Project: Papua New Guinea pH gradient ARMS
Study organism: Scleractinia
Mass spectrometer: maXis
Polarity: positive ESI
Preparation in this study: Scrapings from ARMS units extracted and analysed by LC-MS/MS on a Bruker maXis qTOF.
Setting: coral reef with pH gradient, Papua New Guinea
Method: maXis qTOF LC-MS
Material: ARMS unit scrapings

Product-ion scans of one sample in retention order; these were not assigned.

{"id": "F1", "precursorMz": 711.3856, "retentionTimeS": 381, "mass_to_charge": [91.038,104.106,133.101,151.144,190.133,207.152,209.133,237.092,241.130,245.127,294.889,325.116,327.122,336.244,341.174,344.129,349.172,364.198,365.207,367.188,367.277,368.191,369.200,371.212,389.233,391.214,416.207,452.289,460.892,475.329,504.342,554.157,580.381,590.281,615.371,677.416], "intensity": [0.04,0.08,0.05,0.05,0.04,0.06,0.05,0.04,0.05,0.06,0.05,0.04,0.04,0.05,0.04,0.04,0.05,0.05,0.06,1.00,0.04,0.25,0.11,0.06,0.06,0.04,0.04,0.06,0.05,0.04,0.10,0.04,0.06,0.05,0.04,0.05]}

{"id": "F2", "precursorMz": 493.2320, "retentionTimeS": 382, "mass_to_charge": [95.086,98.102,98.983,103.043,104.107,105.071,109.099,116.107,127.048,129.048,131.086,132.102,134.981,159.118,176.989,186.134,209.019,273.132,320.151,325.289,326.668,359.187,359.258,374.186,381.246,399.249,425.216,432.202,434.212,435.211,463.279,477.231,478.327,490.374,491.384,493.230], "intensity": [0.14,0.13,0.14,0.14,0.32,0.16,0.13,0.36,0.14,0.14,0.17,0.27,0.68,0.16,0.15,0.14,0.36,0.16,0.13,0.13,0.14,0.13,0.20,0.14,0.23,0.26,0.13,0.15,0.52,0.16,0.15,0.13,0.14,0.54,0.19,1.00]}

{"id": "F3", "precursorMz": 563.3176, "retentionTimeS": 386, "mass_to_charge": [104.106,111.046,132.106,135.082,147.015,151.110,152.100,158.989,184.076,209.118,221.007,240.969,250.077,251.082,260.076,267.094,290.147,303.290,306.145,313.188,314.214,314.274,329.093,357.134,357.167,390.694,394.191,401.265,428.225,449.191,505.331,524.231,540.903,557.788,561.417,563.319], "intensity": [0.09,0.03,0.04,0.02,0.03,0.02,0.03,0.03,0.03,0.02,0.02,0.02,0.02,0.03,0.03,0.03,0.03,0.03,0.03,0.03,0.02,0.02,0.02,0.02,0.03,0.02,0.03,0.04,0.03,0.03,0.03,0.03,0.02,0.02,0.03,1.00]}

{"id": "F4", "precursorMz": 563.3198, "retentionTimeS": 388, "mass_to_charge": [104.105,130.087,147.013,185.038,188.080,189.086,197.105,238.102,247.178,267.120,288.917,290.124,313.160,316.965,327.197,335.183,337.271,339.133,347.255,355.084,359.179,369.148,380.243,384.192,395.984,419.250,423.003,428.217,442.481,459.350,461.246,503.356,541.250,560.301,561.345,563.319], "intensity": [0.16,0.09,0.09,0.07,0.10,0.07,0.11,0.08,0.07,0.07,0.08,0.07,0.07,0.09,0.11,0.08,0.07,0.09,0.10,0.10,0.08,0.07,0.07,0.08,0.08,0.08,0.08,0.09,0.09,0.10,0.08,0.08,0.07,0.08,0.08,1.00]}

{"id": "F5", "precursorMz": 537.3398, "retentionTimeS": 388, "mass_to_charge": [104.105,107.967,137.126,142.033,143.095,159.000,161.094,184.079,200.954,213.054,219.051,262.919,265.022,299.310,310.135,320.208,324.908,325.188,347.178,349.190,352.205,360.236,391.116,418.806,423.195,428.456,437.309,455.307,456.378,468.252,468.358,471.354,474.266,503.235,509.303,537.343], "intensity": [0.15,0.14,0.16,0.11,0.24,0.13,0.12,0.12,0.13,0.15,0.16,0.13,0.18,0.12,0.13,0.12,0.15,0.12,0.17,0.16,0.16,0.14,0.12,0.13,0.14,0.19,0.18,0.18,0.12,0.12,0.17,0.15,0.17,0.11,0.12,1.00]}

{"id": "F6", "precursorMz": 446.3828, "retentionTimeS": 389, "mass_to_charge": [107.047,107.090,133.078,133.103,136.078,137.135,145.099,161.130,162.111,167.997,168.041,175.076,177.115,183.075,208.012,209.018,217.075,218.136,236.149,237.114,247.244,268.149,285.283,309.196,314.203,315.224,317.166,321.290,332.293,336.025,344.989,349.224,403.180,429.321,444.332,446.384], "intensity": [0.07,0.04,0.04,0.03,0.04,0.03,0.03,0.03,0.03,0.03,0.03,0.03,0.03,0.02,0.03,0.03,0.03,0.03,0.03,0.04,0.03,0.03,0.03,0.03,0.03,0.03,0.02,0.03,0.06,0.03,0.03,0.03,0.03,0.02,0.03,1.00]}

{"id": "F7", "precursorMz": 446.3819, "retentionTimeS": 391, "mass_to_charge": [97.103,107.018,107.047,127.115,143.082,144.105,147.117,150.091,163.076,169.022,169.102,176.990,202.130,234.068,236.155,240.071,244.139,251.073,251.177,253.073,254.081,276.100,282.191,288.116,297.086,307.180,311.303,332.282,342.200,349.227,352.074,361.177,365.161,391.312,428.307,446.382], "intensity": [0.12,0.17,0.10,0.13,0.11,0.14,0.14,0.09,0.10,0.09,0.10,0.15,0.09,0.14,0.12,0.09,0.10,0.09,0.11,0.10,0.10,0.09,0.12,0.09,0.09,0.09,0.10,0.09,0.09,0.09,0.11,0.15,0.12,0.13,0.09,1.00]}

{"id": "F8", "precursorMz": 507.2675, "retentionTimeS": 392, "mass_to_charge": [104.107,120.971,148.996,156.094,158.967,166.068,176.992,177.990,184.073,195.001,196.002,226.952,245.126,251.240,269.038,291.678,313.271,314.277,315.277,319.119,319.204,341.200,353.267,353.689,364.141,371.209,390.879,399.245,415.221,416.220,448.263,467.318,467.791,468.307,485.364,507.271], "intensity": [0.53,0.15,0.16,0.17,0.18,0.17,0.57,0.15,0.56,0.90,0.23,0.17,0.17,0.16,0.16,0.16,1.00,0.58,0.15,0.18,0.18,0.17,0.18,0.15,0.15,0.16,0.17,0.17,0.51,0.15,0.15,0.23,0.16,0.26,0.15,0.71]}

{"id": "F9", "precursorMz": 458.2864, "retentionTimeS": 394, "mass_to_charge": [123.115,133.071,138.069,148.116,160.073,166.124,195.117,197.052,205.115,207.118,216.188,223.093,229.204,237.151,250.012,251.070,273.188,295.166,303.093,325.217,337.146,341.200,357.977,384.340,389.210,393.316,394.322,398.097,398.266,399.271,400.165,400.267,402.729,421.090,424.281,456.306], "intensity": [0.07,0.06,0.07,0.06,0.07,0.06,0.07,0.07,0.08,0.06,0.08,0.06,0.07,0.06,0.06,0.06,0.07,0.08,0.07,0.06,0.06,0.06,0.06,0.06,0.07,0.13,0.06,0.07,1.00,0.42,0.07,0.07,0.06,0.07,0.06,0.06]}

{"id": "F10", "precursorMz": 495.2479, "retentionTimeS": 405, "mass_to_charge": [93.066,104.106,107.089,109.100,112.997,113.099,117.076,119.085,121.099,125.001,129.054,131.081,133.101,134.982,135.117,147.115,158.103,161.130,165.087,170.111,181.110,184.071,191.004,209.017,281.090,287.199,327.292,361.277,366.233,383.263,401.270,402.264,435.280,453.296,463.219,495.248], "intensity": [0.08,0.42,0.09,0.07,0.11,0.07,0.07,0.08,0.08,0.08,0.23,0.07,0.12,0.62,0.10,0.11,0.08,0.10,0.07,0.07,0.07,0.18,0.10,0.35,0.08,0.08,0.13,0.24,0.08,0.11,0.37,0.11,0.09,0.07,0.14,1.00]}

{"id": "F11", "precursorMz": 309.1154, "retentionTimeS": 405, "mass_to_charge": [105.002,105.072,110.978,117.070,119.087,128.061,129.069,130.075,131.090,135.120,141.070,142.080,143.020,143.086,145.099,153.071,154.078,155.020,155.086,165.071,167.085,169.100,181.101,182.106,183.115,191.039,201.055,209.055,217.060,225.059,229.159,233.062,245.084,253.089,291.128,309.116], "intensity": [0.32,0.31,0.31,0.38,0.35,0.59,0.59,0.50,0.63,0.33,0.90,0.33,0.33,0.45,0.46,0.38,0.57,0.30,0.73,0.32,1.00,0.69,0.41,0.32,0.43,0.30,0.33,0.34,0.37,0.30,0.33,0.36,0.34,0.35,0.33,0.49]}

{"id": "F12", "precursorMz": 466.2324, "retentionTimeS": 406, "mass_to_charge": [94.064,109.099,119.991,129.093,130.051,134.113,142.061,145.101,155.082,165.069,168.077,169.160,171.118,192.133,193.094,205.163,205.200,226.254,237.159,251.995,257.107,277.219,305.102,316.263,318.156,350.251,370.231,370.300,371.243,378.215,404.228,430.257,449.297,454.224,464.230,466.233], "intensity": [0.03,0.04,0.04,0.03,0.03,0.05,0.03,0.04,0.03,0.03,0.03,0.03,0.04,0.03,0.04,0.03,0.04,0.03,0.03,0.03,0.03,0.05,0.03,0.03,0.04,0.04,0.14,0.03,0.04,0.09,0.04,0.10,0.05,0.04,0.08,1.00]}

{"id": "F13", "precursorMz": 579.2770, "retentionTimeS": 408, "mass_to_charge": [293.142,301.139,309.115,310.119,311.129,312.135,313.116,315.133,327.128,328.129,329.140], "intensity": [0.04,0.04,1.00,0.21,0.12,0.03,0.07,0.15,0.37,0.10,0.05]}

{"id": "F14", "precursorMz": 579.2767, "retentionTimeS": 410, "mass_to_charge": [125.057,171.114,177.112,181.035,183.124,201.062,235.208,263.125,265.192,273.109,276.090,293.138,301.137,304.671,306.152,306.184,307.098,307.177,309.116,309.309,310.119,310.260,311.120,311.226,315.128,315.178,327.126,328.128,329.163,341.112,347.167,418.292,431.278,445.088,534.378,577.306], "intensity": [0.04,0.04,0.04,0.03,0.04,0.04,0.03,0.04,0.03,0.03,0.04,0.06,0.04,0.04,0.04,0.04,0.04,0.04,1.00,0.03,0.17,0.04,0.08,0.03,0.10,0.04,0.35,0.09,0.03,0.03,0.09,0.04,0.04,0.05,0.04,0.05]}

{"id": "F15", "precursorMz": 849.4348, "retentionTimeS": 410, "mass_to_charge": [95.082,127.079,129.059,132.961,158.964,226.949,293.152,294.205,309.115,310.120,313.104,315.157,327.130,328.124,331.165,336.237,389.091,427.151,440.699,451.108,469.312,489.090,497.337,506.195,510.107,535.317,553.215,564.284,575.200,581.227,589.048,607.261,627.300,682.756,713.941,762.326], "intensity": [0.08,0.06,0.07,0.06,0.06,0.07,0.07,0.07,1.00,0.29,0.06,0.06,0.27,0.15,0.06,0.08,0.06,0.06,0.08,0.07,0.06,0.06,0.06,0.06,0.06,0.07,0.06,0.08,0.07,0.09,0.06,0.06,0.06,0.06,0.06,0.06]}

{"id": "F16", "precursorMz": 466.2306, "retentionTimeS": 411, "mass_to_charge": [91.057,110.060,143.083,155.007,169.108,174.053,175.121,178.096,182.054,189.053,196.134,213.135,221.991,235.135,239.060,264.136,267.176,280.689,293.131,309.121,315.130,323.167,366.263,369.251,397.299,399.242,405.227,423.248,428.188,430.254,432.260,447.287,463.301,464.242,464.303,466.231], "intensity": [0.16,0.16,0.18,0.16,0.19,0.17,0.14,0.15,0.15,0.16,0.17,0.15,0.15,0.16,0.17,0.14,0.15,0.20,0.14,0.14,0.23,0.16,0.14,0.14,0.14,0.16,0.15,0.19,0.15,1.00,0.14,0.14,0.22,0.19,0.26,0.24]}

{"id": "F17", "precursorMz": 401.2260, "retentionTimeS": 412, "mass_to_charge": [123.117,133.096,143.080,157.098,187.154,193.030,198.999,212.952,227.036,252.058,254.154,255.119,262.925,263.929,270.187,287.119,309.110,312.935,315.127,316.131,317.177,322.073,328.134,329.142,331.104,333.147,339.192,339.221,343.221,360.179,361.207,380.138,384.321,395.212,398.208,401.230], "intensity": [0.15,0.13,0.12,0.17,0.14,0.16,0.14,0.14,0.15,0.15,0.15,0.13,0.13,0.16,0.12,0.25,0.14,0.12,0.53,0.15,0.18,0.14,0.13,0.16,0.15,0.15,0.13,0.13,0.14,0.14,0.12,0.14,0.13,0.14,0.15,1.00]}

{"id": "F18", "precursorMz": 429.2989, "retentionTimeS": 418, "mass_to_charge": [103.057,109.103,121.101,123.119,135.082,139.074,149.093,159.116,163.108,164.155,171.075,173.136,175.108,177.097,193.053,197.130,201.119,201.160,212.044,213.125,227.183,229.191,255.210,256.207,259.213,265.983,283.203,283.309,296.154,299.199,301.216,301.248,302.217,308.168,311.290,429.304], "intensity": [0.20,0.26,0.34,0.26,0.25,0.21,0.16,0.21,0.16,0.19,0.17,0.28,0.22,0.17,0.16,0.17,0.19,0.20,0.17,0.31,0.17,0.22,0.37,0.16,0.23,0.18,0.20,0.18,0.17,0.18,1.00,0.18,0.32,0.16,0.20,0.71]}

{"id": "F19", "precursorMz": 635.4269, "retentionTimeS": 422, "mass_to_charge": [124.863,187.102,198.945,273.159,315.126,327.192,329.209,330.210,331.222,332.235,523.245,607.244], "intensity": [0.03,0.03,0.03,0.03,0.03,0.04,1.00,0.23,0.18,0.04,0.05,0.05]}

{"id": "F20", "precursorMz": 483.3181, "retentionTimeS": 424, "mass_to_charge": [109.060,150.126,152.032,166.956,169.022,176.102,185.092,193.087,197.100,208.112,260.144,262.157,275.142,291.267,301.217,302.151,322.166,332.104,337.285,344.129,351.104,355.271,360.761,363.177,374.174,380.938,399.273,414.220,415.197,448.289,465.311,466.334,474.322,481.255,481.328,483.319], "intensity": [0.04,0.04,0.13,0.03,0.04,0.04,0.04,0.04,0.06,0.04,0.05,0.05,0.05,0.04,0.04,0.03,0.03,0.04,0.03,0.03,0.04,0.03,0.04,0.04,0.04,0.04,0.03,0.04,0.04,0.05,0.14,0.06,0.04,0.06,0.04,1.00]}

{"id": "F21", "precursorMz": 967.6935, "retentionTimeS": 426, "mass_to_charge": [206.028,210.061,226.946,275.192,317.184,321.898,331.172,340.281,355.162,355.225,367.189,375.064,462.203,494.301,495.345,496.281,496.346,497.351,498.362,521.260,540.366,636.284,640.403,640.434,682.813,689.867,856.990,945.426,952.771], "intensity": [0.04,0.03,0.04,0.04,0.03,0.03,0.04,0.05,0.03,0.07,0.04,0.03,0.04,0.04,1.00,0.04,0.25,0.13,0.04,0.04,0.04,0.03,0.04,0.04,0.04,0.04,0.03,0.04,0.03]}

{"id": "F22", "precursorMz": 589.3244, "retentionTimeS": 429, "mass_to_charge": [112.041,123.119,158.967,193.006,285.128,297.175,297.241,313.150,315.126,315.227,316.133,317.149,318.152,318.208,318.236,319.166,320.167,321.241,325.270,330.141,370.783,443.976,485.220,527.317,580.136], "intensity": [0.03,0.04,0.03,0.03,0.03,0.05,0.04,0.05,0.05,0.03,0.06,1.00,0.19,0.04,0.11,0.29,0.07,0.03,0.03,0.03,0.03,0.04,0.04,0.03,0.03]}

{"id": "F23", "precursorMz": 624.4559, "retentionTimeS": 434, "mass_to_charge": [120.084,123.082,185.130,214.914,226.952,239.067,258.926,273.152,275.202,297.186,299.114,310.223,311.254,327.193,329.208,330.209,331.221,333.182,341.192,347.333,356.202,361.260,373.174,387.397,427.196,447.135,472.538,499.238,514.260,531.300,536.109,563.353,582.391,607.404,608.254,609.391], "intensity": [0.06,0.07,0.06,0.05,0.07,0.08,0.05,0.05,0.06,0.06,0.07,0.05,0.07,0.06,1.00,0.24,0.06,0.06,0.07,0.07,0.06,0.05,0.06,0.06,0.08,0.07,0.06,0.06,0.09,0.07,0.06,0.06,0.06,0.06,0.06,0.06]}

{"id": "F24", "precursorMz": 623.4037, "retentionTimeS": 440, "mass_to_charge": [119.090,123.115,135.115,151.132,163.070,210.054,224.161,259.123,261.149,292.161,294.171,295.170,308.175,311.233,315.186,321.070,331.169,334.232,335.218,357.246,418.874,433.206,483.285,517.228,528.217,545.223,546.228,547.239,563.220,578.225,587.407,605.241,605.405,606.235,606.408,623.408], "intensity": [0.09,0.07,0.07,0.08,0.07,0.06,0.07,0.07,0.08,0.07,0.09,0.12,0.06,0.06,0.11,0.06,0.07,0.08,0.12,0.11,0.06,0.07,0.07,0.08,0.07,0.11,0.10,0.06,0.08,0.07,0.07,0.29,0.16,0.17,0.07,1.00]}

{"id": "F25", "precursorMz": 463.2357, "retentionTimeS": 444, "mass_to_charge": [107.049,107.967,130.999,131.038,132.883,133.098,150.123,154.085,165.054,165.092,173.133,183.208,187.115,201.036,202.960,243.046,270.108,307.132,312.069,328.217,341.182,343.194,344.196,344.226,345.205,347.255,349.204,361.207,362.206,365.201,372.171,379.223,405.008,443.301,461.276,461.344], "intensity": [0.08,0.09,0.11,0.09,0.08,0.09,0.10,0.08,0.11,0.12,0.08,0.08,0.12,0.13,0.10,0.08,0.09,0.08,0.10,0.08,0.09,1.00,0.32,0.14,0.12,0.09,0.09,0.39,0.15,0.08,0.09,0.10,0.12,0.08,0.09,0.13]}

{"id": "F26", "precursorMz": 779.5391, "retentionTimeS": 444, "mass_to_charge": [133.082,158.954,184.071,237.003,264.916,264.955,282.135,289.087,304.935,321.238,378.940,383.225,388.225,396.261,397.216,398.236,398.757,399.210,400.205,401.267,402.273,402.968,403.260,403.732,404.180,415.262,437.862,439.192,452.259,476.279,503.128,577.175,665.780,668.165,777.451,777.553], "intensity": [0.07,0.07,0.08,0.06,0.07,0.06,0.09,0.07,0.08,0.06,0.08,0.07,0.08,0.07,0.10,0.06,0.08,0.10,0.08,1.00,0.40,0.07,0.08,0.08,0.06,0.06,0.07,0.06,0.08,0.07,0.06,0.07,0.07,0.06,0.06,0.07]}

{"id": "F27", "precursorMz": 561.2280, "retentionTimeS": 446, "mass_to_charge": [152.031,153.036,157.098,158.102,158.967,201.078,220.930,249.137,271.172,281.106,289.178,290.920,304.018,315.092,321.177,344.302,351.245,360.976,373.185,383.345,396.046,415.326,423.240,439.220,447.442,463.222,480.265,481.749,493.376,495.133,495.323,538.373,542.393,543.216,545.217,561.230], "intensity": [0.26,0.20,0.30,0.26,0.22,0.24,0.27,0.19,0.22,0.22,0.21,0.20,0.20,0.26,0.20,0.25,0.22,0.22,0.26,0.20,0.19,0.26,0.25,0.22,0.21,0.22,0.20,0.27,0.22,0.21,0.20,0.27,0.28,0.30,0.20,1.00]}

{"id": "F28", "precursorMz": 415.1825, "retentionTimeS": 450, "mass_to_charge": [121.107,129.075,130.076,133.103,151.152,189.009,198.152,201.169,217.085,221.076,241.040,241.102,241.198,261.227,267.166,271.094,286.191,303.193,332.736,341.189,343.210,346.129,347.195,347.853,348.198,349.197,353.200,377.203,379.254,413.233,413.275,413.315,413.394], "intensity": [0.16,0.10,0.11,0.16,0.07,0.12,0.10,0.11,0.11,0.15,0.08,0.08,0.08,0.16,0.13,0.10,0.11,0.09,0.04,0.14,0.08,0.05,1.00,0.07,0.22,0.10,0.09,0.18,0.13,0.12,0.22,0.14,0.09]}

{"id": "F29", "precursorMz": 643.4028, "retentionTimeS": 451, "mass_to_charge": [93.071,131.086,152.063,177.128,207.172,211.066,219.148,225.077,287.199,301.204,303.225,311.223,323.193,324.207,325.203,331.225,335.147,335.267,337.271,341.179,341.236,342.181,343.211,347.196,355.245,357.195,358.207,358.240,363.177,388.221,513.291,554.363,625.369,625.429,640.384,641.388], "intensity": [0.08,0.15,0.10,0.10,0.08,0.09,0.11,0.08,0.08,0.09,0.08,0.08,0.12,0.09,0.17,0.29,0.08,0.17,0.21,1.00,0.08,0.29,0.12,0.15,0.09,0.08,0.08,0.08,0.08,0.08,0.08,0.09,0.10,0.12,0.08,0.27]}

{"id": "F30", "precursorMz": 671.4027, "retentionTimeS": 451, "mass_to_charge": [109.101,119.081,162.041,179.107,189.078,197.122,249.132,249.182,284.172,314.935,323.199,330.189,337.275,341.184,347.194,348.198,349.200,350.132,352.258,355.218,357.202,357.245,363.242,371.189,382.704,385.172,389.068,392.799,401.141,403.213,409.189,516.832,613.930,620.417,622.997,649.415], "intensity": [0.12,0.11,0.14,0.11,0.11,0.11,0.11,0.11,0.10,0.10,0.16,0.12,0.12,0.35,1.00,0.18,0.12,0.14,0.13,0.16,0.10,0.12,0.13,0.13,0.13,0.15,0.11,0.11,0.11,0.11,0.10,0.11,0.11,0.11,0.11,0.11]}

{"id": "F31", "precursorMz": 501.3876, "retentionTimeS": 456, "mass_to_charge": [91.053,113.095,117.063,130.062,147.079,158.963,165.087,177.101,192.064,206.125,211.150,216.018,223.167,236.152,265.218,267.165,273.176,274.183,275.126,285.179,297.203,311.128,315.203,317.121,341.009,344.210,353.215,357.141,366.278,369.110,409.132,437.226,445.307,456.335,499.319,501.384], "intensity": [0.13,0.13,0.09,0.12,0.09,0.10,0.13,0.11,0.12,0.10,0.13,0.09,0.09,0.12,0.15,0.10,1.00,0.16,0.11,0.08,0.11,0.10,0.12,0.10,0.08,0.09,0.09,0.08,0.10,0.10,0.11,0.10,0.11,0.10,0.09,0.25]}

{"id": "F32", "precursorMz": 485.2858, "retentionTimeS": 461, "mass_to_charge": [129.068,130.083,131.086,142.952,163.114,163.964,164.926,171.109,175.147,181.045,223.143,254.277,277.063,281.236,283.236,285.225,314.277,323.235,334.880,345.244,347.194,348.190,356.104,360.882,367.166,377.175,397.220,415.217,416.187,419.296,436.859,443.343,447.306,465.156,471.133,485.285], "intensity": [0.19,0.15,0.18,0.14,0.21,0.19,0.15,0.16,0.15,0.21,0.14,0.18,0.13,0.15,0.13,0.17,0.15,0.20,0.18,0.16,0.18,0.13,0.16,0.17,0.15,0.18,0.15,0.17,0.14,0.17,0.13,0.19,0.13,0.14,0.18,1.00]}

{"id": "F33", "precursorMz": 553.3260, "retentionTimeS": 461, "mass_to_charge": [131.088,136.084,141.107,148.931,149.127,160.128,163.116,168.139,184.065,198.976,203.099,205.160,215.101,220.939,229.201,255.265,261.182,262.918,272.067,282.198,321.884,343.195,348.198,349.220,353.922,359.209,382.150,439.404,481.317,487.287,511.280,529.285,547.296,551.259,551.344,553.332], "intensity": [0.14,0.11,0.12,0.13,0.14,0.14,0.13,0.14,0.13,0.10,0.10,0.15,0.11,0.12,0.11,0.13,0.10,0.10,0.20,0.14,0.17,0.10,0.14,0.15,0.12,0.15,0.16,0.10,0.13,0.13,0.19,0.15,0.12,0.18,0.13,1.00]}

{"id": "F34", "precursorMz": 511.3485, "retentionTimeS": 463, "mass_to_charge": [110.103,124.031,135.119,139.109,141.116,149.127,152.031,158.125,163.152,177.160,219.198,221.218,222.115,237.223,255.049,261.191,337.172,346.944,353.117,363.139,373.216,384.250,404.776,427.278,434.164,434.238,444.257,471.513,476.309,477.330,483.183,493.341,494.341,495.336,509.278,511.350], "intensity": [0.02,0.02,0.04,0.04,0.02,0.04,0.13,0.02,0.02,0.02,0.02,0.03,0.02,0.06,0.02,0.02,0.02,0.02,0.02,0.02,0.03,0.02,0.02,0.02,0.02,0.03,0.02,0.03,0.02,0.02,0.02,0.05,0.03,0.02,0.02,1.00]}

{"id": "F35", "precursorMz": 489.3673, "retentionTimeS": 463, "mass_to_charge": [107.049,108.051,112.040,128.928,129.067,130.049,133.065,147.074,173.079,188.102,201.101,202.085,202.106,211.103,220.942,247.107,254.283,303.272,319.310,337.321,338.327,338.359,347.310,355.256,358.312,360.326,365.317,398.311,423.221,425.023,425.350,426.356,427.180,427.360,471.360,487.366], "intensity": [0.88,0.14,0.28,0.21,0.93,0.37,0.45,0.16,0.16,0.16,0.25,0.16,0.17,0.15,0.15,0.36,0.24,0.17,0.66,0.90,0.23,0.19,0.19,0.16,0.15,0.62,0.41,0.19,0.21,0.15,1.00,0.65,0.16,0.21,0.30,0.21]}

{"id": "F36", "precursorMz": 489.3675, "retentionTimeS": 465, "mass_to_charge": [93.073,107.051,109.058,111.089,121.066,124.097,129.067,130.051,141.069,174.091,204.095,215.116,219.113,223.152,231.112,234.141,235.141,240.281,255.291,289.283,290.283,294.187,319.314,337.323,338.329,347.304,353.312,360.319,365.319,401.332,421.114,425.347,426.355,446.218,453.343,471.352], "intensity": [0.19,1.00,0.20,0.21,0.19,0.19,0.39,0.18,0.18,0.19,0.19,0.20,0.24,0.18,0.22,0.23,0.21,0.19,0.18,0.19,0.20,0.18,0.25,0.95,0.20,0.21,0.19,0.21,0.18,0.21,0.21,0.60,0.35,0.19,0.24,0.18]}

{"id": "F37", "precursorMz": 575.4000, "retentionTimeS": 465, "mass_to_charge": [111.115,126.025,165.166,170.103,191.185,193.086,199.145,205.117,213.161,227.144,234.937,237.211,239.061,245.114,257.155,262.177,272.130,277.212,289.124,293.147,293.213,296.219,297.210,299.194,300.193,306.961,307.126,317.131,323.194,353.353,359.183,399.238,478.375,488.443,495.342,575.403], "intensity": [0.05,0.06,0.06,0.07,0.07,0.06,0.06,0.06,0.07,0.06,0.05,0.05,0.06,0.06,0.07,0.05,0.06,0.09,0.06,0.12,0.06,0.06,0.06,1.00,0.10,0.06,0.22,0.07,0.10,0.06,0.05,0.05,0.05,0.06,0.07,0.06]}

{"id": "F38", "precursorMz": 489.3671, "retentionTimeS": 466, "mass_to_charge": [96.082,97.105,107.050,112.038,119.088,129.065,133.064,134.067,147.079,161.091,174.091,184.084,201.108,215.111,219.113,220.124,230.144,243.151,247.100,248.115,292.298,319.316,321.313,337.320,338.328,347.309,365.313,366.316,408.328,425.353,426.357,427.357,449.299,453.341,471.372,487.314], "intensity": [0.12,0.11,0.52,0.27,0.11,0.39,0.33,0.18,0.18,0.11,0.16,0.11,0.11,0.11,0.28,0.13,0.17,0.11,0.14,0.11,0.24,0.27,0.11,0.68,0.15,0.12,0.30,0.36,0.11,1.00,0.44,0.15,0.13,0.13,0.11,0.11]}

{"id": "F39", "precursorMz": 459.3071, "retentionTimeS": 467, "mass_to_charge": [95.088,107.086,125.021,126.027,149.094,165.097,167.100,199.148,211.144,222.128,227.148,232.157,248.058,251.124,252.128,259.166,264.162,270.010,271.205,281.103,315.193,316.207,331.151,333.204,343.221,361.223,373.215,394.204,435.280,459.307], "intensity": [0.06,0.04,0.10,0.06,0.08,0.03,0.04,0.04,0.04,0.04,0.03,0.04,0.04,1.00,0.17,0.03,0.04,0.04,0.03,0.04,0.06,0.04,0.03,0.07,0.03,0.03,0.05,0.03,0.03,0.30]}

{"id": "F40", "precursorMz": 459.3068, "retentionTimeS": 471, "mass_to_charge": [116.067,125.019,185.141,194.940,219.133,221.150,228.987,251.123,253.083,257.215,288.834,315.192,325.177,330.272,340.234,344.192,351.302,365.304,367.163,373.213,378.917,381.190,391.167,394.180,396.265,403.320,404.324,415.189,440.269,457.350], "intensity": [0.13,0.12,0.08,0.21,0.09,0.07,0.08,0.30,0.11,0.08,0.06,0.12,0.09,0.05,0.09,0.12,0.09,0.14,0.08,0.09,0.15,0.12,0.09,0.10,0.10,0.15,0.08,0.12,0.05,1.00]}
